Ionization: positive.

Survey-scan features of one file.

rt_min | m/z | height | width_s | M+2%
8.36 | 130.965 | 6.4e1 | 37 | -
8.36 | 111.518 | 1.4e1 | 7 | -
8.39 | 114.972 | 1.6e1 | 4 | -
8.40 | 113.962 | 6.2e1 | 4 | -
8.40 | 141.960 | 4.7e1 | 8 | -
8.40 | 142.966 | 1.2e1 | 9 | -
8.41 | 139.984 | 2.4e1 | 4 | -
8.41 | 158.152 | 1.2e1 | 3 | -
8.44 | 112.960 | 1.9e1 | 8 | -
8.46 | 156.965 | 1.8e1 | 8 | -
8.47 | 172.000 | 1.2e1 | 4 | -
8.48 | 111.983 | 2.9e1 | 7 | -
8.48 | 241.886 | 2.2e1 | 5 | -
8.49 | 114.968 | 1.4e1 | 8 | -
8.50 | 143.955 | 2.2e1 | 5 | -
8.51 | 110.018 | 2.9e1 | 16 | -
8.52 | 111.520 | 1.2e1 | 5 | -
8.54 | 140.960 | 1.2e1 | 7 | -
8.56 | 143.959 | 1.8e1 | 7 | -
8.57 | 111.986 | 2.2e1 | 4 | -
8.57 | 117.961 | 1.5e1 | 5 | -
8.57 | 111.515 | 1.4e1 | 3 | -
8.60 | 387.162 | 1.3e1 | 4 | -
8.61 | 156.970 | 1.7e1 | 6 | -
8.63 | 128.949 | 6.0e1 | 9 | -
8.63 | 111.520 | 2.1e1 | 4 | -
8.64 | 154.981 | 1.9e1 | 7 | -
8.64 | 171.987 | 1.4e1 | 6 | -
8.65 | 265.107 | 2.9e1 | 6 | -
8.65 | 112.957 | 2.1e1 | 4 | -
8.66 | 111.984 | 2.5e1 | 3 | -
8.67 | 113.963 | 7.0e1 | 9 | -
8.68 | 110.019 | 2.3e1 | 4 | -
8.68 | 158.003 | 1.6e1 | 3 | -
8.68 | 117.933 | 1.1e1 | 4 | -
8.69 | 141.960 | 4.6e1 | 7 | -
8.71 | 130.964 | 6.4e1 | 4 | -
8.71 | 241.884 | 2.3e1 | 4 | -
8.71 | 112.513 | 1.1e1 | 6 | -
8.72 | 186.957 | 6.2e1 | 18 | -
8.72 | 115.965 | 2.6e1 | 9 | -
8.72 | 139.990 | 2.4e1 | 8 | -
8.72 | 241.888 | 2.1e1 | 6 | -
8.73 | 111.982 | 3.3e1 | 4 | -
8.74 | 143.959 | 1.6e1 | 4 | -
8.74 | 100.510 | 2.4e1 | 5 | -
8.77 | 111.515 | 1.5e1 | 7 | -
8.78 | 159.959 | 1.9e1 | 5 | -
8.81 | 115.962 | 2.4e1 | 5 | -
8.82 | 113.014 | 2.4e1 | 3 | -
8.83 | 184.979 | 2.1e1 | 3 | -
8.83 | 145.928 | 1.5e1 | 4 | -
8.84 | 159.964 | 2.1e1 | 18 | -
8.85 | 143.960 | 2.1e1 | 2 | -
8.85 | 182.981 | 1.8e1 | 5 | -
8.90 | 186.958 | 5.4e1 | 5 | -
8.92 | 145.931 | 2.4e1 | 6 | -
8.92 | 169.978 | 2.3e1 | 9 | -
8.97 | 143.960 | 2.2e1 | 13 | -
8.98 | 100.506 | 2.9e1 | 4 | -
8.99 | 157.080 | 1.2e1 | 4 | -
9.01 | 303.885 | 1.7e1 | 5 | -
9.02 | 154.993 | 1.6e1 | 8 | -
9.02 | 101.070 | 1.2e1 | 2 | -
9.05 | 156.971 | 1.4e1 | 4 | -
9.06 | 241.883 | 2.0e1 | 4 | -
9.06 | 158.002 | 1.5e1 | 13 | -
9.07 | 159.961 | 1.9e1 | 5 | -
9.08 | 467.226 | 2.7e1 | 6 | -
9.08 | 112.957 | 1.9e1 | 9 | -
9.08 | 111.519 | 1.7e1 | 26 | -
9.09 | 486.095 | 4.8e1 | 7 | -
9.09 | 433.246 | 4.4e1 | 7 | -
9.09 | 369.160 | 3.3e1 | 3 | -
9.09 | 791.385 | 3.1e1 | 3 | -
9.09 | 281.102 | 3.1e1 | 6 | -
9.09 | 147.067 | 1.8e1 | 4 | -
9.09 | 826.249 | 1.3e1 | 8 | -
9.10 | 487.099 | 3.3e1 | 7 | -
9.10 | 154.988 | 2.2e1 | 4 | -
9.11 | 790.369 | 5.5e1 | 5 | -
9.11 | 106.072 | 1.7e1 | 8 | -
9.11 | 366.031 | 1.6e1 | 6 | -
9.11 | 491.100 | 1.3e1 | 3 | -
9.12 | 419.224 | 6.9e1 | 9 | -
9.13 | 405.214 | 2.8e1 | 5 | -
9.14 | 143.956 | 1.9e1 | 8 | -
9.15 | 128.951 | 6.3e1 | 19 | -
9.15 | 420.224 | 1.2e1 | 5 | -
9.16 | 425.138 | 2.9e1 | 3 | -
9.16 | 474.240 | 1.2e1 | 3 | -
9.16 | 113.014 | 1.2e1 | 9 | -
9.17 | 115.964 | 2.3e1 | 23 | -
9.17 | 466.211 | 6.8e1 | 4 | -
9.18 | 145.926 | 1.6e1 | 8 | -
9.20 | 159.957 | 1.2e1 | 5 | -
9.21 | 156.965 | 1.2e1 | 5 | -
9.22 | 141.961 | 5.8e1 | 12 | -
9.22 | 111.980 | 2.5e1 | 6 | -
9.23 | 112.959 | 2.0e1 | 4 | -
9.23 | 110.017 | 3.1e1 | 36 | -
9.24 | 184.984 | 1.9e1 | 5 | -
9.26 | 114.973 | 1.1e1 | 3 | -
9.27 | 186.957 | 6.4e1 | 42 | -
9.28 | 159.964 | 1.8e1 | 6 | -
9.28 | 112.517 | 1.1e1 | 4 | -
9.29 | 111.522 | 1.6e1 | 4 | -
9.30 | 157.994 | 1.3e1 | 4 | -
9.30 | 171.990 | 1.2e1 | 2 | -
9.32 | 154.987 | 2.1e1 | 7 | -
9.33 | 111.517 | 1.6e1 | 5 | -
9.33 | 303.885 | 1.4e1 | 4 | -
9.34 | 241.885 | 2.5e1 | 8 | -
9.36 | 145.928 | 1.7e1 | 9 | -
9.38 | 114.969 | 1.7e1 | 23 | -
9.39 | 111.981 | 3.0e1 | 6 | -
9.39 | 182.968 | 1.2e1 | 6 | -
9.41 | 112.959 | 1.3e1 | 2 | -
9.42 | 112.514 | 1.1e1 | 8 | -
9.43 | 303.884 | 1.6e1 | 5 | -
9.43 | 111.520 | 1.5e1 | 5 | -
9.45 | 130.966 | 6.4e1 | 61 | -
9.45 | 141.958 | 4.3e1 | 5 | -
9.46 | 159.966 | 2.1e1 | 7 | -
9.50 | 112.959 | 2.1e1 | 3 | -
9.50 | 169.977 | 1.6e1 | 3 | -
9.50 | 140.998 | 1.2e1 | 5 | -
9.50 | 141.962 | 5.8e1 | 9 | -
9.53 | 128.951 | 6.6e1 | 27 | -
9.54 | 113.014 | 1.3e1 | 11 | -
9.57 | 139.986 | 2.7e1 | 4 | -
9.57 | 154.988 | 1.8e1 | 4 | -
9.59 | 184.985 | 1.9e1 | 7 | -
9.61 | 145.926 | 1.3e1 | 8 | -
9.64 | 169.978 | 1.7e1 | 6 | -
9.65 | 139.987 | 3.2e1 | 7 | -
9.68 | 112.956 | 1.4e1 | 5 | -
9.70 | 117.958 | 1.4e1 | 7 | -
9.70 | 100.007 | 1.1e1 | 12 | -
9.72 | 186.956 | 5.5e1 | 18 | -
9.72 | 143.958 | 2.4e1 | 17 | -
9.73 | 111.981 | 2.9e1 | 8 | -
9.74 | 115.965 | 3.2e1 | 15 | -
9.75 | 130.968 | 6.5e1 | 4 | -
9.75 | 110.016 | 3.5e1 | 5 | -
9.76 | 169.974 | 1.7e1 | 15 | -
9.77 | 130.965 | 4.9e1 | 24 | -
9.77 | 115.962 | 2.3e1 | 4 | -
9.78 | 169.979 | 1.8e1 | 9 | -
9.78 | 140.995 | 1.7e1 | 5 | -
9.79 | 171.993 | 1.3e1 | 5 | -
9.81 | 944.511 | 1.7e1 | 4 | -
9.82 | 186.960 | 6.2e1 | 4 | -
9.82 | 944.099 | 1.7e1 | 8 | -
9.82 | 101.074 | 1.2e1 | 5 | -
9.83 | 258.891 | 1.3e1 | 4 | -
9.83 | 953.085 | 1.3e1 | 10 | -
9.83 | 158.002 | 1.3e1 | 8 | -
9.84 | 943.891 | 2.4e1 | 4 | -
9.84 | 114.966 | 1.2e1 | 10 | -
9.85 | 1179.116 | 2.1e1 | 7 | -
9.85 | 943.496 | 1.3e1 | 4 | -
9.86 | 183.079 | 3.2e1 | 8 | -
9.88 | 111.518 | 2.3e1 | 23 | -
9.88 | 944.300 | 1.7e1 | 9 | -
9.89 | 241.886 | 3.2e1 | 10 | -
9.89 | 184.978 | 1.8e1 | 3 | -
9.89 | 953.494 | 1.7e1 | 5 | -
9.89 | 159.966 | 1.4e1 | 4 | -
9.90 | 182.982 | 1.9e1 | 5 | -
9.92 | 112.959 | 1.9e1 | 7 | -
9.95 | 128.952 | 5.0e1 | 6 | -
9.95 | 111.521 | 2.5e1 | 9 | -
9.95 | 112.516 | 1.5e1 | 9 | -
9.96 | 159.968 | 1.4e1 | 4 | -
9.97 | 139.990 | 2.8e1 | 3 | -
9.97 | 111.983 | 2.4e1 | 8 | -
9.99 | 110.016 | 3.4e1 | 13 | -
10.00 | 186.958 | 5.6e1 | 23 | -
10.00 | 1191.612 | 1.1e1 | 6 | -
10.04 | 128.949 | 6.0e1 | 4 | -
10.04 | 139.985 | 3.3e1 | 10 | -
10.04 | 159.962 | 1.5e1 | 2 | -
10.05 | 415.212 | 3.3e1 | 7 | -
10.06 | 184.987 | 2.3e1 | 7 | -
10.07 | 128.953 | 5.8e1 | 3 | -
10.07 | 139.990 | 2.5e1 | 3 | -
10.07 | 112.513 | 1.4e1 | 7 | -
10.07 | 158.005 | 1.3e1 | 10 | -
10.07 | 171.993 | 1.2e1 | 7 | -
10.08 | 446.246 | 2.9e1 | 6 | -
10.08 | 153.984 | 1.1e1 | 4 | -
10.11 | 141.958 | 5.4e1 | 7 | -
10.11 | 318.298 | 2.9e1 | 7 | -
10.11 | 169.981 | 1.7e1 | 6 | -
10.11 | 159.966 | 1.6e1 | 8 | -
10.12 | 112.957 | 1.5e1 | 5 | -
10.14 | 111.983 | 1.9e1 | 5 | -
10.14 | 243.879 | 1.2e1 | 4 | -
10.16 | 141.961 | 5.3e1 | 5 | -
10.16 | 338.235 | 2.1e1 | 5 | -
10.17 | 143.960 | 2.6e1 | 13 | -
10.18 | 128.951 | 5.2e1 | 7 | -
10.18 | 115.965 | 2.4e1 | 6 | -
10.21 | 184.982 | 2.4e1 | 7 | -
10.21 | 128.949 | 5.3e1 | 7 | -
10.21 | 241.885 | 1.8e1 | 3 | -
10.22 | 130.968 | 5.0e1 | 5 | -
10.24 | 346.296 | 6.4e1 | 13 | -
10.24 | 130.964 | 3.8e1 | 8 | -
10.24 | 253.051 | 1.6e1 | 4 | -
10.24 | 360.316 | 1.4e1 | 6 | -
10.25 | 158.001 | 1.4e1 | 5 | -
10.26 | 157.077 | 1.3e1 | 8 | -
10.27 | 140.996 | 1.7e1 | 8 | -
10.27 | 145.926 | 1.8e1 | 2 | -
10.27 | 156.960 | 1.1e1 | 7 | -
10.28 | 141.962 | 5.3e1 | 6 | -
10.30 | 139.987 | 4.3e1 | 10 | -
10.30 | 335.256 | 2.2e1 | 4 | -
10.31 | 659.377 | 3.0e1 | 5 | -
10.31 | 261.217 | 1.8e1 | 3 | -
10.32 | 694.390 | 6.2e1 | 8 | -
10.32 | 730.292 | 4.4e1 | 5 | -
10.32 | 659.361 | 3.9e1 | 7 | -
10.32 | 354.269 | 2.2e1 | 5 | -
10.32 | 101.011 | 1.2e1 | 4 | -
10.32 | 113.015 | 1.7e1 | 6 | -
10.32 | 701.336 | 1.5e1 | 7 | -
10.33 | 694.406 | 3.8e1 | 7 | -
10.33 | 191.182 | 1.9e1 | 6 | -
10.34 | 182.983 | 1.3e1 | 4 | -
10.34 | 114.967 | 1.2e1 | 13 | -
10.35 | 367.646 | 1.6e1 | 5 | -
10.36 | 390.316 | 6.6e1 | 6 | -
10.36 | 391.327 | 1.2e1 | 5 | -
10.37 | 382.265 | 3.8e1 | 9 | -
10.37 | 731.280 | 2.2e1 | 3 | -
10.37 | 404.325 | 1.6e1 | 6 | -
10.38 | 112.963 | 1.4e1 | 4 | -
10.38 | 157.082 | 1.1e1 | 6 | -
10.38 | 111.982 | 2.3e1 | 17 | -
10.39 | 128.951 | 4.9e1 | 22 | -
10.40 | 141.959 | 5.6e1 | 3 | -
10.40 | 243.881 | 1.4e1 | 11 | -
10.41 | 420.332 | 1.2e1 | 4 | -
10.42 | 100.008 | 1.3e1 | 8 | -
10.43 | 112.015 | 7.0e1 | 106 | -
10.43 | 241.884 | 2.3e1 | 5 | -
10.43 | 144.975 | 1.5e1 | 3 | -
10.43 | 184.980 | 2.7e1 | 5 | -
10.44 | 476.272 | 7.5e1 | 5 | -
10.44 | 115.964 | 2.7e1 | 21 | -
10.44 | 145.930 | 1.8e1 | 10 | -
10.44 | 112.519 | 1.5e1 | 4 | -
10.45 | 112.517 | 1.4e1 | 16 | -
10.47 | 159.967 | 1.5e1 | 4 | -
10.49 | 169.975 | 2.5e1 | 6 | -
10.49 | 425.296 | 1.9e1 | 4 | -
10.49 | 337.231 | 1.2e1 | 3 | -
10.49 | 492.269 | 1.6e1 | 4 | -
10.49 | 477.266 | 1.4e1 | 3 | -
10.51 | 140.996 | 1.8e1 | 3 | -
10.51 | 159.963 | 1.7e1 | 7 | -
10.52 | 141.961 | 5.4e1 | 7 | -
10.52 | 113.011 | 1.7e1 | 6 | -
10.53 | 186.956 | 5.3e1 | 9 | -
10.55 | 182.963 | 1.3e1 | 4 | -
10.55 | 165.983 | 1.2e1 | 9 | -
10.56 | 285.114 | 1.7e1 | 6 | -
10.56 | 113.016 | 1.5e1 | 9 | -
10.57 | 497.308 | 4.3e1 | 4 | -
10.57 | 143.957 | 2.4e1 | 23 | -
10.57 | 286.123 | 1.8e1 | 3 | -
10.58 | 368.145 | 3.9e1 | 9 | -
10.58 | 702.346 | 2.3e1 | 8 | -
10.58 | 516.314 | 1.2e1 | 6 | -
10.59 | 705.323 | 5.6e1 | 6 | -
10.59 | 335.256 | 5.2e1 | 5 | -
10.59 | 515.322 | 4.6e1 | 4 | -
10.59 | 141.957 | 4.2e1 | 4 | -
10.59 | 366.143 | 2.9e1 | 3 | -
10.59 | 309.201 | 1.7e1 | 6 | -
10.59 | 158.001 | 1.6e1 | 4 | -
10.60 | 275.198 | 1.6e1 | 4 | -
10.60 | 358.152 | 1.6e1 | 5 | -
10.60 | 186.961 | 5.2e1 | 4 | -
10.60 | 704.314 | 3.6e1 | 4 | -
10.60 | 184.983 | 2.5e1 | 2 | -
10.60 | 673.292 | 1.7e1 | 6 | -
10.60 | 100.013 | 1.5e1 | 5 | -
10.60 | 114.967 | 1.5e1 | 5 | -
10.62 | 159.967 | 1.5e1 | 7 | -
10.62 | 707.304 | 1.4e1 | 6 | -
10.62 | 141.000 | 1.2e1 | 6 | -
10.63 | 112.959 | 1.2e1 | 5 | -
10.65 | 660.353 | 1.3e1 | 8 | -
10.65 | 659.360 | 3.2e1 | 4 | -
10.65 | 139.987 | 2.7e1 | 3 | -
10.66 | 261.218 | 6.8e1 | 2 | -
10.66 | 458.269 | 1.5e1 | 3 | -
10.66 | 366.644 | 1.1e1 | 6 | -
10.67 | 128.953 | 4.5e1 | 6 | -
10.67 | 184.984 | 3.2e1 | 7 | -
10.68 | 158.001 | 1.2e1 | 6 | -
10.70 | 286.116 | 1.5e1 | 8 | -
10.71 | 287.622 | 1.6e1 | 5 | -
10.71 | 142.976 | 1.2e1 | 6 | -
10.71 | 540.301 | 5.9e1 | 4 | -
10.71 | 412.203 | 2.9e1 | 5 | -
10.72 | 492.263 | 6.4e1 | 6 | -
10.72 | 186.957 | 4.9e1 | 9 | -
10.72 | 130.966 | 3.9e1 | 39 | -
10.72 | 111.984 | 1.7e1 | 4 | -
10.72 | 140.992 | 1.6e1 | 5 | -
10.73 | 452.237 | 3.4e1 | 8 | -
10.73 | 143.958 | 2.3e1 | 4 | -
10.73 | 286.624 | 1.6e1 | 5 | -
10.73 | 117.960 | 1.4e1 | 4 | -
10.74 | 492.271 | 5.6e1 | 6 | -
10.77 | 617.235 | 3.6e1 | 6 | -
10.79 | 574.246 | 1.3e1 | 7 | -
10.79 | 111.978 | 1.3e1 | 5 | -
10.80 | 110.017 | 4.0e1 | 87 | -
10.80 | 140.965 | 1.7e1 | 4 | -
10.81 | 159.964 | 1.6e1 | 5 | -
10.82 | 128.950 | 4.6e1 | 12 | -
10.82 | 184.980 | 2.2e1 | 3 | -
10.85 | 139.986 | 3.8e1 | 10 | -
10.85 | 111.985 | 1.4e1 | 5 | -
10.85 | 157.084 | 1.1e1 | 8 | -
10.86 | 186.957 | 5.3e1 | 5 | -
10.86 | 115.963 | 2.5e1 | 6 | -
10.86 | 158.003 | 1.2e1 | 2 | -
10.88 | 241.881 | 2.8e1 | 4 | -
10.88 | 184.985 | 2.4e1 | 3 | -
10.91 | 113.965 | 4.8e1 | 8 | -
10.91 | 156.964 | 1.2e1 | 5 | -
10.92 | 184.977 | 1.8e1 | 4 | -
10.92 | 100.010 | 1.1e1 | 15 | -
10.93 | 128.951 | 4.6e1 | 14 | -
10.93 | 113.017 | 1.5e1 | 5 | -
10.94 | 111.518 | 2.6e1 | 23 | -
10.95 | 577.277 | 7.4e1 | 10 | -
10.95 | 171.994 | 1.3e1 | 4 | -
10.96 | 140.997 | 2.4e1 | 7 | -
10.96 | 115.967 | 2.2e1 | 11 | -
10.96 | 617.270 | 1.9e1 | 3 | -
10.96 | 145.924 | 1.4e1 | 4 | -
10.97 | 117.958 | 1.5e1 | 12 | -
10.98 | 154.983 | 2.0e1 | 3 | -
10.98 | 169.974 | 1.3e1 | 15 | -
10.98 | 156.960 | 1.4e1 | 5 | -
11.01 | 241.883 | 3.2e1 | 15 | -
11.01 | 158.002 | 1.3e1 | 8 | -
11.03 | 182.978 | 1.9e1 | 4 | -
11.04 | 278.217 | 4.9e1 | 3 | -
11.04 | 186.957 | 4.7e1 | 7 | -
11.05 | 184.983 | 3.4e1 | 8 | -
11.05 | 143.962 | 3.3e1 | 16 | -
11.07 | 140.952 | 1.1e1 | 8 | -
11.10 | 505.246 | 6.1e1 | 4 | -
11.10 | 487.251 | 4.2e1 | 4 | -
11.11 | 334.246 | 4.6e1 | 4 | -
11.11 | 165.988 | 1.7e1 | 7 | -
11.12 | 527.236 | 5.7e1 | 11 | -
11.13 | 113.011 | 2.0e1 | 9 | -
11.13 | 100.009 | 1.5e1 | 7 | -
11.13 | 488.253 | 1.3e1 | 3 | -
11.14 | 558.164 | 2.5e1 | 8 | -
11.15 | 111.981 | 1.7e1 | 3 | -
11.15 | 110.016 | 3.4e1 | 7 | -
11.15 | 559.172 | 2.2e1 | 5 | -
11.15 | 528.237 | 2.2e1 | 6 | -
11.15 | 112.956 | 1.5e1 | 6 | -
11.16 | 101.071 | 1.5e1 | 6 | -
11.16 | 154.959 | 1.1e1 | 4 | -
11.17 | 113.964 | 6.6e1 | 22 | -
11.18 | 169.973 | 1.4e1 | 3 | -
11.19 | 186.958 | 5.6e1 | 5 | -
11.19 | 243.878 | 1.9e1 | 9 | -
11.19 | 182.979 | 1.6e1 | 4 | -
11.20 | 505.242 | 4.0e1 | 2 | -
11.20 | 291.194 | 3.6e1 | 8 | -
11.20 | 142.989 | 1.3e1 | 4 | -
11.20 | 337.276 | 2.6e1 | 3 | -
11.20 | 157.082 | 1.3e1 | 5 | -
11.21 | 115.963 | 2.6e1 | 8 | -
11.22 | 111.978 | 1.5e1 | 3 | -
11.24 | 128.951 | 4.4e1 | 18 | -
11.24 | 112.960 | 1.5e1 | 4 | -
11.26 | 115.965 | 2.4e1 | 4 | -
11.26 | 186.961 | 4.7e1 | 4 | -
11.26 | 632.185 | 2.1e1 | 4 | -
11.26 | 1358.059 | 1.9e1 | 4 | -
11.26 | 114.968 | 1.4e1 | 6 | -
11.26 | 1028.256 | 1.1e1 | 4 | -
11.27 | 186.957 | 4.7e1 | 12 | -
11.27 | 1014.537 | 3.6e1 | 4 | -
11.27 | 633.203 | 3.6e1 | 3 | -
